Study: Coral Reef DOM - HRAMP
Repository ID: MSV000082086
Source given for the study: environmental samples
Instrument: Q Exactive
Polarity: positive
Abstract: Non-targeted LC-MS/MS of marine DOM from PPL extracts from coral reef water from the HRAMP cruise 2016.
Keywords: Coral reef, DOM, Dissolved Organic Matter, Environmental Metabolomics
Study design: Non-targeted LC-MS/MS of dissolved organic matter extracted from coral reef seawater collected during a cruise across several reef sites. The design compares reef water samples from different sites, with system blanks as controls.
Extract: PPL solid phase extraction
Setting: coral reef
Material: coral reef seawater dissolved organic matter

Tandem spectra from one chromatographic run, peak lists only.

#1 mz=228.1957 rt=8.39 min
strong (>30%): 228.1978 193.1586 175.1483 109.1013 95.0856 83.0857 81.0700
medium (5-30%): 133.1013 119.0856 97.1012

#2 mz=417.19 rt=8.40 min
strong (>30%): 417.1870 307.1147
medium (5-30%): 357.2042

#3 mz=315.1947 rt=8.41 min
strong (>30%): 315.1943 149.0599
medium (5-30%): 297.1845 297.1488 215.1068 187.1125 157.1006 145.1012 121.1005 107.0855

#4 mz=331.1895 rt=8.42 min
strong (>30%): 331.1885 313.1786
medium (5-30%): 285.1848 199.1480 173.1322 157.1015 119.0857 109.1007 107.0857 105.0696

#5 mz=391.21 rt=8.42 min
strong (>30%): 391.2086 149.0234
medium (5-30%): 373.2026 270.2432 167.0344

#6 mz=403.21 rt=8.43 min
strong (>30%): 403.2095
medium (5-30%): 371.1819 368.1540 270.2409 213.0942 133.1016 109.0647 95.0855

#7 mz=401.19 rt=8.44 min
strong (>30%): 401.1935
medium (5-30%): 360.2236 341.2077 309.8914 185.0954 149.1337 119.0864 107.0863 87.9459

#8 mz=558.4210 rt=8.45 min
strong (>30%): 175.1331 117.0911
medium (5-30%): 447.3456 233.1740 115.0753
weak (<5%): 291.2159

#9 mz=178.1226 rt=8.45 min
strong (>30%): 178.1227 119.0492
medium (5-30%): 91.0543

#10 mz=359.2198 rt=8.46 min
strong (>30%): 359.2201
medium (5-30%): 341.1746
weak (<5%): 313.1781 299.1621 189.1280 183.1165 145.1012 95.0857 93.0702 81.0699

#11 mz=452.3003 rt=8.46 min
strong (>30%): 452.3012 434.2891 112.1122
weak (<5%): 181.0854

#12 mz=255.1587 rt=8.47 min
strong (>30%): 195.1381
medium (5-30%): 255.1594 167.1432 151.1482 149.1328 139.0755 137.0961 109.1013
weak (<5%): 95.0857

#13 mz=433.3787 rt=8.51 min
strong (>30%): 401.3528 143.1180 84.0810
medium (5-30%): 433.3794 114.0916

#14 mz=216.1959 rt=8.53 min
strong (>30%): 216.1960 199.1693 198.1852 95.0856 85.1013
medium (5-30%): 157.0266 155.1431 137.1322 81.0700

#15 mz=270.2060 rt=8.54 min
strong (>30%): 270.2049 238.1802 225.1971 156.1021 138.0914 100.1122
medium (5-30%): 210.1863 139.0758 83.0858

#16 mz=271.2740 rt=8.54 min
strong (>30%): 271.2739 240.2322
medium (5-30%): 254.2477

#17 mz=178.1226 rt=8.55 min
strong (>30%): 178.1227 119.0492
medium (5-30%): 91.0542

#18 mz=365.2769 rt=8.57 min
strong (>30%): 365.2776 307.2716 262.2140 126.0527
medium (5-30%): 240.2323

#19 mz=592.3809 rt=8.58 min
strong (>30%): 592.3842 532.3610 489.3549

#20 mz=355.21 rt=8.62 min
strong (>30%): 355.2076
weak (<5%): 308.9024 245.1943 171.1155 121.1009 119.0856 109.1011 109.0645 97.0649 81.0701

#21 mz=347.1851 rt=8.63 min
strong (>30%): 347.1846
medium (5-30%): 329.1740 269.1538 247.1330 229.1220 221.1543 205.1229 201.1277 159.1170 121.1010

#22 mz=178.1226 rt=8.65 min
strong (>30%): 178.1227 119.0492
medium (5-30%): 91.0543

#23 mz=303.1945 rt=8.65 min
strong (>30%): 303.1952 285.1845 95.0492
medium (5-30%): 143.0705 121.1012 119.0852 111.0442 109.1013 107.0856 95.0857

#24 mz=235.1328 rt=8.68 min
strong (>30%): 235.1330 175.1119
medium (5-30%): 189.1274 179.1070 170.9579 161.0958 152.9476 147.1168 133.1011 105.0704

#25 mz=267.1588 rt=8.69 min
strong (>30%): 235.1330 175.1119
medium (5-30%): 267.1589 193.1233 189.1276 147.1174 137.0961 133.1012 99.0441
weak (<5%): 165.0910

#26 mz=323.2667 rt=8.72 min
strong (>30%): 323.2664 262.2140
medium (5-30%): 305.1744

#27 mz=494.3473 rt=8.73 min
strong (>30%): 494.3486 476.3374 112.1122
medium (5-30%): 458.3265 347.1040
weak (<5%): 464.3368

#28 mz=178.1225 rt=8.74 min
strong (>30%): 178.1227 119.0492
medium (5-30%): 91.0543

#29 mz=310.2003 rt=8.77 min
strong (>30%): 310.2012 202.1436 184.1333 109.0649 107.0856 81.0701
medium (5-30%): 292.1897 152.1075 124.1122 79.0544

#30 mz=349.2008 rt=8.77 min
strong (>30%): 349.1994
medium (5-30%): 331.1893 313.1790 303.1962 285.1850 157.1013 149.0964 145.1016 123.0804 107.0858
